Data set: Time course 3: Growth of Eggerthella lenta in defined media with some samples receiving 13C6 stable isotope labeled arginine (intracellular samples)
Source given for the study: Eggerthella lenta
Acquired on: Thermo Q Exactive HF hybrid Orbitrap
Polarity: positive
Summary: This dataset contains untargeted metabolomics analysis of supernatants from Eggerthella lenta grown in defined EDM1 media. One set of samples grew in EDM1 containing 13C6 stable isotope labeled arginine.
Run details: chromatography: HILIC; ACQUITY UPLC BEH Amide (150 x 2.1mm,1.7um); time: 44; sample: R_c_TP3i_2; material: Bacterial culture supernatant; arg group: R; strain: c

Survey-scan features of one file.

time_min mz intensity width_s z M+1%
9.37 198.1769 2.7e5 4 - -
9.37 214.0352 2.6e5 9 - -
9.37 197.1682 9.6e4 8 - -
9.37 214.0593 9.4e4 3 - -
9.37 196.1873 5.4e4 16 - -
9.37 214.2036 4.7e4 9 - -
9.38 110.0714 3.8e5 4 - -
9.38 291.9069 1.5e5 13 - -
9.38 61.0399 1.4e5 21 - -
9.38 213.2126 1.4e5 9 - -
9.38 124.0506 6.2e4 2 - -
9.38 108.0556 5.3e4 4 - -
9.38 111.0554 4.8e4 24 - -
9.39 214.1123 2.4e5 4 - -
9.39 195.1227 5.5e4 7 - -
9.39 109.0635 3.7e4 3 - -
9.40 60.0446 3.6e5 10 - -
9.40 157.0740 9.1e4 2 - -
9.40 119.0856 7.0e4 11 - -
9.40 95.0604 3.9e4 5 - -
9.41 447.2080 1.4e5 7 - -
9.42 621.3202 1.9e5 5 - -
9.42 60.0558 1.3e5 2 - -
9.43 181.1387 5.1e5 5 - -
9.43 197.1007 4.2e5 11 - -
9.43 157.1088 4.1e5 4 - -
9.43 175.7716 3.9e5 3 - -
9.43 174.4700 3.8e5 4 - -
9.43 114.1027 3.5e5 3 - -
9.43 131.1292 1.8e5 3 - -
9.43 697.4535 1.6e5 3 - -
9.43 275.0440 1.6e5 4 - -
9.43 87.3063 1.4e5 3 - -
9.43 87.3079 1.3e5 4 - -
9.43 98.0601 1.2e5 8 - -
9.43 795.4312 1.1e5 4 - -
9.43 73.0627 5.2e4 5 - -
9.44 73.0638 2.1e5 3 - -
9.44 74.0239 1.9e5 3 - -
9.44 87.0795 1.9e5 3 - -
9.44 540.3313 6.2e4 12 - -
9.46 175.7754 2.9e5 3 - -
9.46 214.0655 2.5e5 5 - -
9.46 214.0292 2.3e5 12 - -
9.46 97.0761 9.0e4 9 - -
9.46 78.0422 7.3e4 20 - -
9.47 112.0870 3.1e5 5 - -
9.47 158.0964 6.1e4 10 - -
9.47 60.0639 4.6e4 11 - -
9.48 85.0761 2.6e5 6 - -
9.48 113.0711 1.4e5 14 - -
9.48 127.0979 9.0e4 9 - -
9.48 371.2132 8.8e4 6 - -
9.49 327.0160 6.7e4 8 - -
9.49 145.1702 4.7e4 7 - -
9.50 84.0808 1.8e5 3 - -
9.50 92.0370 1.5e5 36 - -
9.50 469.1902 8.9e4 3 - -
9.50 424.9928 6.4e4 11 - -
9.50 567.1675 6.0e4 5 - -
9.50 159.1211 5.3e4 19 - -
9.53 84.0809 5.0e5 5 - -
9.53 214.0354 2.5e5 6 - -
9.53 192.1018 5.5e4 8 - -
9.54 90.0551 4.3e5 3 1 6
9.54 295.0782 1.7e5 8 - -
9.54 169.0947 1.6e5 5 - -
9.54 129.1024 1.2e5 6 - -
9.54 129.1136 9.4e4 5 - -
9.54 98.0713 7.4e4 38 - -
9.55 198.1770 2.8e5 13 - -
9.55 88.0758 2.0e5 13 - -
9.55 172.1337 4.5e4 21 - -
9.57 214.0672 3.0e5 7 - -
9.57 196.1592 2.3e5 22 - -
9.57 175.1591 1.1e5 4 - -
9.57 106.0864 1.0e5 21 - -
9.57 175.1640 9.7e4 3 - -
9.57 101.1074 5.6e4 19 - -
9.57 106.0499 5.2e4 9 - -
9.58 60.0446 3.7e5 4 - -
9.58 133.0973 3.4e5 4 - -
9.58 86.0601 1.7e5 15 - -
9.58 129.1136 9.9e4 4 - -
9.58 74.0786 8.3e4 6 - -
9.58 137.1108 7.2e4 4 - -
9.58 160.0961 6.0e4 3 - -
9.58 132.1046 5.3e4 14 - -
9.59 74.0602 1.4e5 28 - -
9.59 87.0918 3.6e5 17 - -
9.59 214.1193 1.1e5 4 - -
9.59 140.9958 9.1e4 7 - -
9.59 122.0812 7.0e4 10 - -
9.59 150.1127 4.9e4 16 - -
9.60 196.1801 1.7e5 13 - -
9.60 118.0689 5.4e4 22 - -
9.61 348.8579 8.5e4 19 - -
9.61 119.0857 7.7e4 6 - -
9.62 90.0551 4.8e5 3 - -
9.62 95.0492 3.8e5 4 - -
9.62 70.0653 2.9e5 18 - -
9.62 214.1438 2.2e5 11 - -
9.62 215.0803 9.1e4 16 - -
9.62 158.0195 6.0e4 6 - -
9.62 139.0504 5.2e4 23 - -
9.62 232.1145 5.0e4 10 - -
9.62 115.1231 4.2e4 62 - -
9.64 215.1048 9.1e4 6 - -
9.64 73.0761 5.4e4 17 - -
9.64 191.1145 5.4e4 3 - -
9.65 462.1474 4.1e4 20 - -
9.66 197.1680 1.0e5 10 - -
9.68 90.0551 4.9e5 3 - -
9.68 60.0446 3.7e5 9 - -
9.68 61.0399 1.6e5 6 - -
9.68 98.9614 8.8e4 10 - -
9.68 161.9698 7.6e4 9 - -
9.68 114.9564 6.3e4 9 - -
9.68 188.9792 5.2e4 8 - -
9.68 106.0498 5.0e4 6 - -
9.68 117.9797 3.7e4 12 - -
9.68 115.9642 3.7e4 9 - -
9.68 391.8849 3.5e4 7 - -
9.69 196.1656 4.4e5 16 1 22
9.69 214.0322 3.6e5 8 - -
9.69 143.9592 2.8e5 13 - -
9.69 139.9881 2.5e5 9 - -
9.69 140.9961 2.0e5 10 - -
9.69 231.1110 1.6e5 8 - -
9.69 293.9079 1.0e5 11 - -
9.69 145.9547 1.0e5 10 - -
9.69 141.9836 9.9e4 10 - -
9.69 116.9720 8.3e4 9 - -
9.69 142.9914 7.0e4 6 - -
9.69 350.8582 5.3e4 11 - -
9.69 195.9312 5.1e4 11 - -
9.69 238.9524 4.6e4 7 - -
9.69 329.0160 4.4e4 11 - -
9.69 100.9568 4.1e4 6 - -
9.69 80.0496 3.5e4 12 - -
9.70 196.1804 1.6e5 11 - -
9.70 231.1302 6.5e4 5 - -
9.70 119.0856 5.6e4 5 - -
9.70 219.0482 5.3e4 20 - -
9.71 198.1769 2.4e5 3 - -
9.71 236.9568 1.3e5 11 - -
9.71 196.1562 1.0e5 5 - -
9.71 195.1238 6.4e4 7 - -
9.71 215.0776 5.0e4 8 - -
9.71 295.9035 4.0e4 11 - -
9.71 156.1020 4.0e4 6 - -
9.71 154.0445 3.9e4 14 - -
9.72 214.0350 2.6e5 7 - -
9.72 213.2128 1.7e5 17 - -
9.72 86.0602 1.6e5 7 - -
9.72 214.0570 9.2e4 26 - -
9.73 196.1597 2.7e5 53 - -
9.73 231.1058 1.2e5 3 - -
9.73 213.9748 5.9e4 15 - -
9.73 215.1500 4.6e4 7 - -
9.73 195.1221 4.3e4 11 - -
9.73 118.0884 4.1e4 4 - -
9.73 372.8409 3.5e4 11 - -
9.74 105.0449 2.0e5 33 - -
9.74 291.9070 1.4e5 21 - -
9.74 113.9638 8.9e4 15 - -
9.74 158.0210 6.6e4 6 - -
9.74 159.0267 6.2e4 17 - -
9.74 196.1527 6.2e4 11 - -
9.75 214.9774 9.6e4 14 - -
9.76 160.0312 4.1e4 12 - -
9.77 90.0551 5.1e5 11 - -
9.77 88.0758 2.3e5 14 - -
9.77 196.2198 6.9e4 30 - -
9.77 106.0499 5.1e4 12 - -
9.77 214.2112 4.0e4 9 - -
9.77 227.2197 3.4e4 12 - -
9.78 313.8892 4.5e4 18 - -
9.79 198.1959 5.9e4 13 - -
9.82 142.9482 1.9e5 19 - -
9.82 103.9557 1.0e5 13 - -
9.82 215.0804 9.8e4 10 - -
9.82 231.1030 9.6e4 73 - -
9.82 158.0195 6.0e4 21 - -
9.82 220.8916 5.9e4 15 - -
9.82 159.0263 5.4e4 4 - -
9.83 60.0446 3.5e5 3 - -
9.83 370.8400 8.0e4 20 - -
9.83 121.9663 7.5e4 11 - -
9.83 119.0857 7.0e4 13 - -
9.83 392.8221 4.2e4 13 - -
9.83 213.1241 3.5e4 4 - -
9.84 234.9563 7.9e4 58 - -
9.84 262.9077 5.9e4 13 - -
9.84 217.0829 3.6e4 8 - -
9.85 87.0918 2.6e5 6 - -
9.85 158.0352 6.6e4 26 - -
9.85 272.8629 5.4e4 12 - -
9.85 215.0357 4.0e4 17 - -
9.87 228.2324 4.1e4 12 - -
9.88 214.0327 3.4e5 10 - -
9.88 196.1527 7.5e4 9 - -
9.88 159.0267 4.5e4 8 - -
9.88 239.1497 4.3e4 33 - -
9.88 206.0668 4.0e4 10 - -
9.89 214.0705 4.2e5 16 - -
9.89 284.9953 4.5e4 3 - -
9.89 490.9056 3.8e4 3 - -
9.90 138.1142 7.4e4 4 - -
9.90 294.9507 6.9e4 3 - -
9.90 157.0838 5.5e4 12 - -
9.90 60.2578 4.3e4 5 - -
9.90 60.2569 4.1e4 4 - -
9.91 263.0135 4.7e5 5 - -
9.91 214.9721 2.0e5 3 - -
9.91 213.2129 1.7e5 3 - -
9.91 392.9285 6.6e4 3 - -
9.91 74.0983 5.0e4 8 - -
9.91 116.0819 3.5e4 7 - -
9.91 166.0978 3.4e4 10 - -
9.92 200.0744 5.6e4 34 - -
9.92 213.9749 5.0e4 9 - -
9.92 106.0498 3.5e4 3 - -
9.94 60.0446 4.4e5 10 - -
9.94 197.1682 1.0e5 22 - -
9.94 234.9479 9.0e4 6 - -
9.94 214.0413 7.3e4 10 - -
9.94 181.9883 4.8e4 10 - -
9.94 518.3188 4.0e4 6 - -
9.96 86.0602 1.8e5 7 - -
9.96 142.9388 1.2e5 5 - -
9.96 196.1527 8.0e4 8 - -
9.96 291.8981 4.6e4 6 - -
9.96 470.8128 4.3e4 12 - -
9.96 178.0353 3.9e4 48 - -
9.96 288.1965 3.7e4 5 - -
9.96 116.0731 3.5e4 7 - -
9.97 214.1468 3.6e5 37 - -
9.97 87.0918 2.9e5 5 - -
9.97 214.0293 2.4e5 3 - -
9.97 132.1045 5.5e4 11 - -
9.97 106.0500 4.3e4 4 - -
9.97 118.0884 4.1e4 16 - -
9.97 370.8303 3.7e4 3 - -
9.98 114.0915 3.7e5 14 - -
9.98 198.1770 2.6e5 13 - -
9.99 70.0653 2.5e5 6 - -
9.99 195.1231 5.0e4 7 - -
9.99 628.3845 4.5e4 26 - -
9.99 228.2334 4.1e4 8 - -
10.01 223.0545 3.9e4 14 - -
10.03 95.0493 4.6e5 26 - -
10.03 87.0918 2.6e5 6 - -
10.03 88.0758 2.2e5 6 - -
10.03 61.0399 1.7e5 23 - -
10.03 214.0476 6.5e4 6 - -
10.04 198.1813 1.7e5 37 - -
10.04 142.9482 1.4e5 24 - -
10.05 214.1192 1.2e5 13 - -
10.05 236.9569 4.9e4 18 - -
10.05 262.9077 3.6e4 16 - -
10.08 198.1769 2.3e5 3 - -
10.08 213.9724 4.9e4 5 - -
10.08 370.8403 4.8e4 21 - -
10.08 272.8627 4.3e4 16 - -
10.08 164.9301 4.2e4 10 - -
10.08 214.3101 4.0e4 4 - -
10.08 348.8583 3.8e4 21 - -
10.08 228.2320 3.8e4 9 - -
10.09 214.0302 3.3e5 8 1 11
10.09 196.1616 3.0e5 56 - -
10.09 214.1446 2.8e5 4 - -
10.09 220.1705 6.0e4 64 - -
10.09 313.0165 5.6e4 7 - -
10.09 213.8678 4.5e4 13 - -
10.10 158.0348 6.2e4 20 - -
10.11 87.0918 2.7e5 3 - -
10.11 110.0088 1.5e5 13 - -
10.11 158.0229 1.3e5 4 - -
10.11 214.1159 1.3e5 4 - -
10.11 209.0923 5.3e4 30 - -
10.12 214.1480 3.9e5 8 1 13
10.12 133.1055 3.7e5 52 - -
10.12 150.0585 2.1e5 106 - -
10.12 220.8915 6.7e4 29 - -
10.12 195.1232 5.8e4 10 - -
10.12 214.0401 5.8e4 4 - -
10.13 90.0551 5.5e5 6 - -
10.13 198.1770 2.7e5 14 - -
10.13 70.0653 2.3e5 8 - -
10.13 151.0355 2.1e5 27 - -
10.13 86.0601 2.1e5 12 - -
10.13 88.0758 2.1e5 3 - -
10.13 193.9298 1.2e5 36 - -
10.13 196.1548 8.7e4 25 - -
10.13 78.0423 5.7e4 18 - -
10.13 159.0266 5.3e4 10 - -
10.13 106.0498 4.5e4 9 - -
10.13 229.2001 3.5e4 7 - -
10.14 196.1656 3.2e5 4 - -
10.14 131.1181 2.8e5 39 - -
10.14 213.2075 1.2e5 6 - -
10.14 214.9777 1.1e5 3 - -
10.14 128.0194 1.0e5 34 - -
10.14 214.2038 5.8e4 54 - -
10.14 453.7860 3.7e4 28 - -
10.14 88.0216 3.6e4 30 - -
10.15 196.2212 6.7e4 17 - -
10.15 118.0690 4.6e4 5 - -
10.15 313.8892 4.2e4 16 - -
10.15 153.0331 4.0e4 24 - -
10.15 121.0843 3.6e4 5 - -
10.16 214.9720 2.0e5 4 - -
10.16 213.2129 1.7e5 8 - -
10.16 288.1965 3.5e4 9 - -
10.17 158.0241 1.6e5 8 - -
10.17 215.0807 1.0e5 18 - -
10.17 232.1143 5.5e4 8 - -
10.17 188.1289 3.8e4 14 - -
10.18 219.0482 6.1e4 54 - -
10.18 215.0354 4.5e4 22 - -
10.19 231.1108 1.6e5 4 - -
10.19 158.0194 5.6e4 6 - -
10.19 213.9763 4.8e4 17 - -
10.19 185.9833 4.1e4 61 - -
10.20 214.1157 1.2e5 7 - -
10.20 114.1278 3.5e4 7 - -
10.21 88.0758 2.3e5 8 - -
10.21 196.1802 1.7e5 12 - -
10.21 214.1227 1.3e5 6 - -
10.21 107.0704 1.1e5 168 - -
10.21 198.1959 7.7e4 5 - -
10.21 214.1338 5.9e4 11 - -
10.23 87.0918 2.5e5 6 - -
10.23 70.0652 1.9e5 6 - -
10.23 92.0370 9.3e4 3 - -
10.23 140.9619 8.3e4 44 - -
10.24 159.0266 5.0e4 9 - -
10.26 196.1175 5.1e4 6 - -
10.27 70.0653 1.9e5 5 - -
10.27 106.0499 5.1e4 8 - -
10.28 60.0446 4.8e5 13 - -
10.28 214.1448 3.4e5 15 1 10
10.28 214.9779 9.1e4 8 - -
10.28 213.2070 8.1e4 8 - -
10.28 213.8660 4.2e4 8 - -
10.29 87.0918 2.4e5 7 - -
10.29 86.0601 2.2e5 7 - -
10.29 61.0399 2.2e5 26 - -
10.29 216.0809 1.6e5 53 - -
10.29 78.0422 6.2e4 9 - -
10.29 195.1229 5.6e4 14 - -
10.29 584.8597 3.8e4 50 - -
10.30 196.1805 1.8e5 6 - -
10.30 197.1682 8.5e4 24 - -
10.30 198.1959 6.7e4 4 - -
10.30 103.0543 4.0e4 29 - -
10.31 562.3448 7.5e4 9 2 55
10.31 80.0496 3.4e4 21 - -
10.33 196.1656 4.3e5 5 - -
10.33 105.0449 2.3e5 42 - -
10.33 231.1107 1.7e5 5 - -
10.33 214.0467 7.3e4 19 - -
10.33 214.1398 6.3e4 13 - -
10.33 200.0745 6.3e4 8 - -
10.33 140.9972 3.9e4 12 - -
10.33 181.9885 3.7e4 6 - -
10.33 179.0644 3.7e4 5 - -
10.34 159.0268 5.9e4 4 - -
10.35 214.1090 4.0e5 4 - -
10.35 196.1874 6.2e4 18 - -
10.35 188.1289 3.5e4 11 - -
10.36 60.0446 4.1e5 3 - -
10.36 84.9598 3.9e5 6 - -
10.36 214.0671 2.6e5 23 - -
10.36 88.0758 2.1e5 7 1 10
10.36 119.0856 7.6e4 19 - -
10.36 196.1836 7.3e4 7 - -
10.37 70.0653 2.4e5 10 - -
10.37 215.0807 1.1e5 8 - -
10.38 87.0918 2.2e5 9 - -
10.38 158.0209 5.9e4 10 - -
10.38 213.9743 5.7e4 18 - -
10.38 198.1951 5.0e4 8 - -
10.40 198.1769 2.6e5 4 - -
10.41 158.0194 6.1e4 24 - -
10.41 78.0422 5.2e4 5 - -
10.42 214.1121 3.1e5 9 - -
10.42 214.0353 2.4e5 11 - -
10.42 86.0601 2.0e5 8 - -
10.42 214.0636 1.9e5 7 - -
10.42 214.9770 1.1e5 3 - -
10.42 213.2078 1.1e5 3 - -
10.42 628.3837 3.7e4 7 - -
10.43 95.0492 5.2e5 22 - -
10.43 60.0446 4.6e5 8 - -
10.43 214.0707 4.4e5 10 - -
10.43 214.1190 1.3e5 13 - -
10.43 177.9580 8.2e4 26 - -
10.43 106.0499 5.5e4 10 - -
